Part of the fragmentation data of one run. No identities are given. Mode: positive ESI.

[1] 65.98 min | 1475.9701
   ProductMz    Abundance
     95.0845            7
    109.0999            4
    176.9903            4
    256.9555           12
    263.2339            4
    265.2497            5
    274.9658          100
    599.4957            5
    601.5114           71
    603.5257            4

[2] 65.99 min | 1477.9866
   ProductMz    Abundance
    601.5779           31
    602.5869           35
    603.6142           10
    858.5300            4
    873.5294            5
    874.5228            9
    875.5491           78
    876.5344          100
    877.5309           39
    878.5599            7

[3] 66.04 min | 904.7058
   ProductMz    Abundance
    183.9765          100
    575.6332            3
    605.9250            5
    618.6224            3
    721.6497            6
    763.7323           21
    765.1443            5
    845.5441            4
    862.0022            5
    896.4595            3

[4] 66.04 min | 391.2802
   ProductMz    Abundance
    106.8553            6
    121.0732           11
    146.9874           12
    149.1283            5
    195.1085            5
    279.2079            5
    294.3542          100
    299.2068            5
    305.2435            5
    373.4004           23

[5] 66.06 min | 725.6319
   ProductMz    Abundance
    311.3398           20
    364.2601           70
    365.2854           51
    627.5776           30
    666.5507          100
    667.4192           35
    682.5054           35
    683.6401           30
    707.6832           85
    708.7297           36

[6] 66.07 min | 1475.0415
   ProductMz    Abundance
    599.6060            7
    600.4780           17
    601.5448           32
    602.6079           15
    873.4232           50
    874.5258           34
    875.5669          100
    876.6000           36
    877.5565           10
    899.5829           16

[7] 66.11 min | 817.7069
   ProductMz    Abundance
    184.0166          100
    184.9945           14
    534.4187           10
    561.5275           10
    609.6892           13
    611.6521           16
    649.5897           11
    676.3005           13
    693.9218           15
    799.8872           14

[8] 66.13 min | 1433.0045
   ProductMz    Abundance
    822.4670           90
    827.7894           53
    849.5925           87
   1094.1259           55
   1118.4036           76
   1286.4924          100
   1314.6766           48
   1372.4996           46
   1386.3315           45
   1423.2648           59

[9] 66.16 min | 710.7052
   ProductMz    Abundance
    411.3730           98
    412.4251           48
    465.5292           64
    493.5529           64
    494.4855           47
    521.5990          100
    522.6097           45
    549.4841           81
    550.5709           52
    694.7670           43

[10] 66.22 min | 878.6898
   ProductMz    Abundance
    184.0187          100
    592.5272            3
    737.6624           11
    818.7815            8
    819.7188           14
    835.8152           17

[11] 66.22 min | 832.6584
   ProductMz    Abundance
    184.0711          100
    185.0747           12
    186.0754           11
    691.6424           27

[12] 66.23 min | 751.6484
   ProductMz    Abundance
     95.0847            3
    124.9986            7
    184.0711          100
    185.0745           38
    186.0752           28
    327.1711            3
    653.4855            9

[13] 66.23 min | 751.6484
   ProductMz    Abundance
    184.0965          100
    185.0697           27
    364.3101           37
    365.2620           30
    388.2316           22
    390.3472           56
    391.3824           64
    653.6189           94
    708.5773           22
    733.7258           50

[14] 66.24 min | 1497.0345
   ProductMz    Abundance
    720.7728           44
    748.6906           37
    776.7761           50
    777.5753           55
    878.5641           85
    879.5911           46
    895.6770           51
    897.6062          100
    904.5476           40
   1479.1680           78

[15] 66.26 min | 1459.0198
   ProductMz    Abundance
    523.4579           35
    545.5986           32
    600.5142           44
    727.9413           35
    812.7377           38
    858.1163           32
   1115.9792           33
   1410.3154           53
   1440.3833          100
   1441.4719           44

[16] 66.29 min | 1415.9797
   ProductMz    Abundance
    557.4865           35
    758.4503           34
    900.0016           49
    985.0277           36
   1080.2789           46
   1105.4935           33
   1167.9181           56
   1352.4172           78
   1356.3124          100
   1362.6658           52

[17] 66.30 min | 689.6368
   ProductMz    Abundance
    247.2027           21
    265.1998          100
    321.3850           18
    333.3411           20
    351.3586           25
    433.3520           16
    461.3591           16
    545.5049           21
    615.6428           29
    671.6377           12

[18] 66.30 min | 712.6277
   ProductMz    Abundance
    412.3513           47
    413.3646           37
    439.3782           34
    440.3894           31
    441.3793           33
    466.4013           33
    467.4196           40
    550.5208           50
    551.5172          100
    695.6277           30

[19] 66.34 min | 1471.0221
   ProductMz    Abundance
    541.7152           21
    623.6273           24
    774.7258           21
    871.4078          100
    878.6876           49
    879.4050           28
   1100.6967           24
   1157.2537           26
   1438.8300           37
   1445.2062           69

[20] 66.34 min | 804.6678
   ProductMz    Abundance
    183.9878          100
    185.0075           22
    186.0866           10
    663.6136            7

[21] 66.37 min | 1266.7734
   ProductMz    Abundance
    397.4050           21
    665.5482           20
    854.9219           25
    950.9163           46
   1073.6744           36
   1155.8760           75
   1208.0891           64
   1211.8965          100
   1249.1411           32
   1250.1471           76

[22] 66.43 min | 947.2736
   ProductMz    Abundance
    621.7373           42
    630.5920           34
    648.5638           42
    692.8147           60
    782.0695           43
    802.7664           34
    886.6658           47
    917.6073           44
    928.9556          100
    940.4036           37

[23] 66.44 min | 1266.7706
   ProductMz    Abundance
    504.2067            9
    935.4413           11
   1138.3717           16
   1154.7386           21
   1206.8157           12
   1207.4230           15
   1210.8361          100
   1221.0970            9
   1223.1851           10
   1249.1045           48

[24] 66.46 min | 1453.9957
   ProductMz    Abundance
    575.5693           29
    576.4894           24
    577.5671           19
    604.6223           28
    849.5186           37
    850.5133          100
    851.6851           59
    877.6853           70
    878.6469           90
    879.5344           43

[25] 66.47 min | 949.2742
   ProductMz    Abundance
    490.4747           26
    546.5159           46
    561.4980           21
    643.6065           27
    722.4459           27
    888.6136           56
    889.6550           52
    920.0299           24
    930.7943           55
    931.7242          100

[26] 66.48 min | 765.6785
   ProductMz    Abundance
    432.5264            8
    510.7298            5
    526.5128            6
    577.5275            6
    619.7286          100
    641.7153           66
    642.8344           11
    646.6614            6
    667.6349           16
    745.2097            7

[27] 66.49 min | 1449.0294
   ProductMz    Abundance
    574.4349           43
    575.4922           54
    601.6135           34
    847.5093           79
    848.5929          100
    849.5610           63
    873.5035           48
    874.6313           67
    875.5930           87
    876.4933           54

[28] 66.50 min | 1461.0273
   ProductMz    Abundance
    601.6330           46
    826.5959           38
    857.5443           72
    859.6978           88
    871.5117           55
    872.5582           68
    874.5710           41
    885.4984           42
   1442.7251          100
   1443.7699           39

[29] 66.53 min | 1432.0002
   ProductMz    Abundance
    472.5754           48
    856.5326           63
    871.2466           52
   1159.9904           49
   1281.8405           62
   1298.2476           49
   1355.2537           60
   1358.0110           48
   1413.8099          100
   1426.5074           61

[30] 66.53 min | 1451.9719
   ProductMz    Abundance
    256.9557            8
    265.2494            5
    274.9658          100
    575.4963           55
    576.5001            5
    577.5092            7
    601.5116            8
    603.5267           55
    849.4558           14
    877.4851           12

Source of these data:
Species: Homo sapiens
MS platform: LTQ Orbitrap Velos
Strain: Calu-3
Material: cultured lung cells, lipid extract
Time: 24 h
Treatment: pandemic H1N1 influenza virus (Cal04)
Extract: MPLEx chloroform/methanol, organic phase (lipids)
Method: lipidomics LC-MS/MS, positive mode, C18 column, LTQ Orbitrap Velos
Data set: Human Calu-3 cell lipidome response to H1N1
